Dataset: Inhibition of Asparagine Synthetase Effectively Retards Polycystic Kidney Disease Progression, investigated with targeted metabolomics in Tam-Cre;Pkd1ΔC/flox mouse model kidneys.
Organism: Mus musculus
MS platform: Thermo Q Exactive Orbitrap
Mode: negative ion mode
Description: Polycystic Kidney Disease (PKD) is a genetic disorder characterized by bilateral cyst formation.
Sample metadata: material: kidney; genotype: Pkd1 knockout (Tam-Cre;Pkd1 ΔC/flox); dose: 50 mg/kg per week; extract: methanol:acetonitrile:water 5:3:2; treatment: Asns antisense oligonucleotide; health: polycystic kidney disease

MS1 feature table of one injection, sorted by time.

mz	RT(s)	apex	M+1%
366.217	191	8.4e4	-
459.351	191	7.7e4	-
705.571	191	7.0e4	-
487.419	191	6.5e4	-
874.597	191	6.4e4	-
615.360	191	6.1e4	-
680.549	191	5.9e4	-
309.174	191	7.3e4	-
217.108	191	6.0e4	-
136.863	191	1.5e5	-
411.170	191	5.9e4	-
474.388	192	1.4e5	-
83.025	192	5.8e5	-
721.502	192	8.9e4	-
342.173	192	8.1e4	-
411.348	192	7.1e4	-
99.020	192	7.0e4	-
80.917	192	5.4e5	-
355.286	193	1.1e5	-
112.988	193	7.7e4	-
452.278	193	7.2e4	-
645.130	193	1.2e5	43
165.041	193	1.2e5	-
599.544	193	5.8e5	35
313.079	193	1.7e5	-
99.045	193	5.8e4	-
389.331	194	1.0e5	-
669.459	194	9.7e4	-
365.237	194	7.9e4	-
433.332	194	1.2e5	-
389.296	194	1.9e5	-
743.641	194	6.9e4	-
431.356	194	1.1e5	-
367.270	194	1.1e5	-
389.288	195	1.2e5	-
422.328	195	1.1e5	-
112.988	195	9.3e4	-
618.485	195	7.9e4	-
213.150	195	7.1e4	-
538.387	195	7.1e4	-
223.118	195	5.8e4	-
536.406	195	8.9e4	-
97.328	196	1.2e5	-
864.448	196	6.0e4	-
867.595	196	8.0e4	-
771.516	196	7.2e4	-
396.278	196	7.2e4	-
453.395	196	6.4e4	-
159.030	196	6.1e4	-
289.129	196	5.8e4	-
169.087	196	5.8e4	-
393.278	196	6.2e5	27
403.306	197	2.1e5	24
145.051	197	8.0e4	-
132.868	197	4.9e5	-
80.917	197	5.8e5	-
112.988	198	7.7e4	-
99.926	198	2.8e5	-
97.328	198	1.1e5	-
431.356	199	1.0e5	-
575.453	199	8.7e4	-
821.566	199	5.9e4	-
134.047	199	6.4e4	-
599.544	199	5.2e5	42
365.237	199	1.2e5	-
743.641	199	1.0e5	70
515.282	199	7.3e4	-
774.538	200	3.7e5	32
355.286	200	9.5e4	-
107.036	200	9.2e4	-
538.377	200	7.7e4	-
585.360	200	7.0e4	-
83.025	200	4.1e5	-
99.020	200	6.2e4	-
276.054	200	7.8e4	-
680.550	201	8.6e4	-
445.239	201	8.6e4	-
333.280	201	8.3e4	-
780.519	201	6.5e4	-
670.300	201	6.4e4	-
704.569	201	1.2e5	-
782.498	201	9.7e4	-
415.322	201	6.1e4	-
587.339	202	6.0e5	-
677.550	202	4.5e5	61
419.151	202	2.9e5	21
614.358	202	1.9e5	54
446.170	202	1.2e5	-
443.260	202	7.9e4	-
397.254	202	7.4e4	-
591.321	202	6.8e4	-
301.129	202	6.4e4	-
130.957	202	6.1e4	-
159.939	202	6.6e5	-
429.213	202	5.9e5	22
537.384	202	4.1e5	-
589.336	202	2.5e5	40
161.914	202	2.1e5	-
389.296	202	1.7e5	-
569.329	202	1.6e5	-
237.099	202	9.9e4	-
755.527	202	9.2e4	-
669.298	202	9.2e4	-
561.438	202	8.5e4	-
444.245	202	6.6e4	-
297.120	202	6.2e4	-
295.264	202	2.2e5	27
302.073	202	6.9e4	-
359.296	203	8.7e4	-
653.459	203	2.4e5	61
389.326	203	1.8e5	-
731.437	203	7.8e4	-
453.271	203	7.8e4	-
612.386	203	6.1e4	-
715.511	203	5.8e4	-
137.892	204	2.5e5	-
588.342	204	2.0e5	-
443.242	204	2.0e5	-
478.294	204	1.0e5	-
136.863	204	8.5e4	-
138.890	204	6.9e4	-
85.030	204	6.6e4	-
78.919	204	5.6e5	-
68.996	204	2.1e5	-
551.363	204	6.4e4	-
241.075	204	6.7e4	-
327.180	204	5.9e4	-
227.041	205	6.3e4	-
83.025	205	6.5e5	-
201.113	205	6.4e4	-
528.273	205	8.3e4	-
130.957	205	7.6e4	-
403.289	205	7.6e4	-
103.040	205	6.2e4	-
132.900	206	3.7e5	-
315.145	206	6.5e4	-
275.054	206	6.9e5	8
97.328	206	8.5e4	-
759.508	206	6.2e4	-
106.041	207	6.0e5	-
116.935	208	1.1e5	-
295.264	208	7.2e4	-
595.370	208	6.3e4	-
423.384	208	7.9e4	-
136.863	208	1.0e5	-
266.151	208	5.9e4	-
173.046	209	4.6e5	-
99.926	209	2.4e5	-
165.041	209	6.5e4	-
155.866	209	5.9e4	-
369.301	209	2.9e5	26
405.278	209	5.9e4	-
132.868	210	3.9e5	-
547.422	210	6.5e4	-
450.297	210	6.2e4	-
160.038	210	8.9e4	-
175.061	211	5.8e4	-
153.869	211	1.0e5	-
743.523	211	9.3e4	-
97.328	211	8.1e4	-
83.025	211	4.3e5	-
389.325	212	1.4e5	-
180.034	212	2.1e5	-
126.965	212	5.4e5	-
367.272	213	6.5e4	-
118.933	213	5.0e5	-
99.926	213	2.5e5	-
367.358	213	1.9e5	-
371.138	213	1.0e5	-
325.311	213	8.6e4	-
80.917	214	5.7e5	-
83.025	214	5.1e5	-
78.919	214	5.8e5	-
173.046	215	4.5e5	11
165.019	215	2.7e5	-
389.293	215	1.8e5	-
421.148	215	1.6e5	-
655.455	215	1.1e5	48
863.566	215	9.7e4	-
570.466	215	7.8e4	-
570.331	215	6.2e4	-
349.091	215	5.9e4	-
865.579	215	1.6e5	-
389.326	215	1.5e5	-
240.077	215	9.9e4	-
571.326	215	8.3e4	-
118.933	216	6.5e5	-
83.025	217	6.1e5	-
97.328	217	6.1e4	-
72.993	217	9.2e4	-
70.816	217	7.4e4	-
99.926	218	3.6e5	-
759.661	218	7.1e4	-
156.945	218	4.6e5	-
320.244	218	8.5e4	-
202.970	218	6.0e4	-
567.536	219	5.1e5	39
590.472	219	2.4e5	-
329.270	219	2.2e5	-
321.238	219	2.0e5	19
